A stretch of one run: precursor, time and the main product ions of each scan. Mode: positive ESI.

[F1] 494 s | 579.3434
152.9986 7
162.9830 8
180.9944 45
199.0046 7
216.9952 8
219.0105 8
235.0058 35
237.0581 9
244.9904 20
263.0016 100
264.0055 8
291.0686 4
319.0659 14
375.1297 5
393.1421 5
449.2064 6

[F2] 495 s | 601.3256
177.0330 4
179.0725 13
259.0405 18
309.2875 2
315.1051 41
316.1082 6
427.1941 2
443.1923 4
445.2057 2
471.1879 11
472.1898 2
499.2552 11
500.2588 3
501.2704 4
527.2502 17
528.2546 5
545.2610 17
546.2648 4
601.3254 100

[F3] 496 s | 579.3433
152.9984 7
162.9830 6
180.9946 45
199.0050 9
216.9955 7
219.0109 9
235.0056 34
237.0591 9
244.9906 19
263.0015 100
264.0041 9
319.0658 14
375.1289 5
393.1411 5
449.2050 6

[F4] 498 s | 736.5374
154.0905 17
155.0782 4
172.1014 13
190.1111 14
384.3922 4
538.4617 17
539.4607 7
556.4698 100
557.4727 33
558.4759 6
574.4796 20
575.4844 8

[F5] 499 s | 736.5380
142.0910 6
154.0895 14
155.0719 5
172.1017 14
190.1129 11
337.1106 4
538.4612 18
539.4553 6
556.4695 100
557.4745 41
558.4765 7
574.4817 18
575.4837 7
733.4823 5

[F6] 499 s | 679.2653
337.1130 42
338.1169 9
365.1442 100
366.1472 21

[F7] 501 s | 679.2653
337.1128 50
338.1154 11
365.1435 100
366.1468 24
675.4778 6
676.4861 11
677.4807 4

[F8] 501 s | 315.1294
105.0361 45
149.0633 100
150.0671 11

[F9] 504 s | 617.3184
167.0729 4
177.0352 4
179.0725 10
195.0696 4
259.0393 13
269.1417 26
275.0354 6
289.9481 4
311.9520 3
315.1033 32
316.1087 3
317.1727 6
331.0997 9
331.9619 7
333.1154 5
351.1483 8
351.9688 3
389.1787 20
390.1831 4
393.9785 12
413.9849 8
415.9831 11
455.9965 8
457.9928 3
476.0020 15
477.9964 19
487.1800 5
515.2466 4
540.0161 63
543.2468 8
558.0287 18
561.2570 16
562.2618 3
614.4421 11
615.4397 24
617.3168 100

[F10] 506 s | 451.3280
107.0890 4
109.1043 3
133.1038 4
140.0708 4
145.1066 3
185.1379 4
283.2671 30
284.2702 5
407.3387 8
435.3349 7
437.3465 8
449.3116 8
451.3287 100

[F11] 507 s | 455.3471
95.0889 3
109.1047 3
119.0872 3
123.1202 3
135.1217 3
149.1347 5
161.1368 4
177.0578 3
201.1338 3
223.0646 4
273.2004 2
275.2856 2
341.2935 2
407.3385 5
419.3421 2
435.3392 2
437.3491 11
438.3533 3
452.3327 6
453.3468 14
455.3445 100

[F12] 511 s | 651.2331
309.2852 21
310.2885 5
337.1116 100
338.1151 20

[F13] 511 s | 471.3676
95.0876 41
107.0893 41
109.1073 72
119.0893 25
121.1051 79
123.1234 36
133.1062 29
135.1241 28
137.1357 26
147.1195 38
153.0971 25
173.1360 27
174.1364 23
187.1502 24
203.1834 27
307.1182 32
408.3470 23
409.3182 34
437.3560 28
453.3439 28
469.3458 97
469.3725 100

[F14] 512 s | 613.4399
279.2365 1
284.2801 1
309.2780 2
310.2877 1
311.2896 1
315.1654 1
317.1780 4
318.1800 1
395.3717 2
427.3678 2
465.3180 1
611.4213 11
611.9164 4
613.4387 100

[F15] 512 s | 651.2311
309.2865 15
337.1113 100
338.1138 20
649.4753 6

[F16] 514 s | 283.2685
69.0717 52
79.0562 48
81.0719 42
83.0876 54
93.0724 58
95.0879 89
97.0671 71
97.1030 28
102.0927 65
107.0877 96
109.1033 88
111.0833 27
111.1187 25
121.1034 57
122.1085 26
123.1201 38
125.1012 35
135.1198 100
139.1160 42
149.1376 74
163.1517 46
177.1675 37
247.2460 28

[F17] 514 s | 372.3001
87.0296 7
97.1018 5
105.0370 5
149.0630 12
240.2733 100
241.2760 21
252.2760 4
292.3063 5
294.3250 5
298.2756 7
338.3142 5
372.3032 7

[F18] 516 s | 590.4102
106.0674 42
128.0552 17
147.0947 4
160.0448 4
174.0620 100
175.0665 8
176.0565 4
191.0889 42
279.1232 4
307.1177 13
324.1446 19
372.3367 7
399.3406 8
411.3703 21
412.3748 9
587.4614 12
590.4072 10

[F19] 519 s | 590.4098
100.0427 4
106.0672 44
107.0687 6
128.0559 25
146.0672 5
147.0948 7
174.0622 100
175.0646 10
175.0902 8
189.0748 4
191.0890 33
192.0946 5
193.0870 5
307.1126 6
324.1445 22
325.1515 5
372.3369 8
399.3477 7
411.3699 10
587.4017 5
587.4468 10
588.4138 4
590.4096 16

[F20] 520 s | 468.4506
102.0944 11
123.1213 5
311.3009 51
312.3018 12
328.3301 14
368.3605 100
369.3606 29
412.3929 4
465.3446 20
466.3439 9
466.5490 5
468.4509 58

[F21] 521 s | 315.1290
105.0358 36
106.0377 4
149.0635 100
150.0673 10

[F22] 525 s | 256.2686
69.0727 7
70.0689 13
71.0749 4
83.0883 6
84.0830 32
97.1034 5
98.1002 5
112.1153 6
140.1458 3
238.2577 22
239.2641 4
256.2689 100

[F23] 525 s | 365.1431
81.0722 35
83.0898 8
91.0563 14
93.0731 14
95.0879 32
105.0727 22
107.0883 19
109.1040 28
111.1199 9
117.0722 17
119.0894 18
121.1049 14
123.1191 13
129.0719 9
131.0887 30
133.1039 57
135.1189 21
137.1374 8
143.0897 14
145.1047 99
147.1196 51
157.1044 21
159.1207 100
160.1262 9
161.1351 16
171.1228 8
173.1363 25
175.1514 8
185.1368 22
187.1517 13
199.1524 25
213.1679 15
227.1854 10
255.2158 9
273.2642 9
365.1425 85

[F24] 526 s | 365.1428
67.0576 6
81.0722 25
91.0572 16
93.0720 11
95.0879 33
97.1038 8
105.0722 14
107.0880 19
109.1037 19
117.0727 10
119.0883 17
121.1045 13
123.1182 12
129.0733 7
131.0881 27
133.1042 31
137.1342 9
143.0874 8
145.1042 69
147.1194 33
149.1377 9
157.1048 16
159.1210 63
160.1226 6
161.1361 8
171.1238 6
173.1363 14
175.1513 6
185.1353 11
187.1482 6
199.1519 18
213.1667 14
215.1870 6
243.1063 6
255.2163 8
365.1430 100

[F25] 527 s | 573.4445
149.0638 2
261.1164 3
262.1188 2
337.1090 6
411.3610 3
570.4320 1
571.4283 4
573.4433 100

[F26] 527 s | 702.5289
126.0944 5
138.0939 14
139.0795 5
156.1055 23
158.0838 7
174.1155 6
176.0921 5
184.0805 4
337.1144 9
365.1422 12
384.3901 4
522.4616 20
523.4580 7
540.4720 100
541.4781 36
542.4502 26
543.4562 6
699.4914 4
700.4995 5
702.5351 13

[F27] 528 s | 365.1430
81.0732 6
95.0882 8
105.0377 5
105.0728 9
109.1045 4
117.0727 3
119.0891 6
129.0722 3
131.0877 7
133.1038 11
135.1202 3
143.0891 3
145.1050 25
147.1217 11
149.0275 3
149.1353 6
157.1041 7
159.1198 16
161.1342 4
173.1336 3
187.1540 4
199.1499 6
201.1680 3
213.1668 3
243.1032 5
363.3231 3
365.1428 100

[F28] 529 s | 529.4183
154.0896 3
527.2985 2
527.3928 2
529.4180 100

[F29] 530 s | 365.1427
105.0356 6
117.0722 4
121.1052 4
131.0883 4
133.1052 9
145.1062 8
147.1183 5
157.1070 4
159.1206 11
243.1012 4
365.1433 100

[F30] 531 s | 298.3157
88.0798 10
97.1019 4
102.0947 8
256.2662 4
298.3154 100

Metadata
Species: Homo sapiens
Mass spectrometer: maXis
Preparation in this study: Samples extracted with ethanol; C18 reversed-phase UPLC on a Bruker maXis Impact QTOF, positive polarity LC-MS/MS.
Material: feces
Method: C18 RP-UPLC maXis Impact positive mode
Clinical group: healthy late preterm infant
Keywords: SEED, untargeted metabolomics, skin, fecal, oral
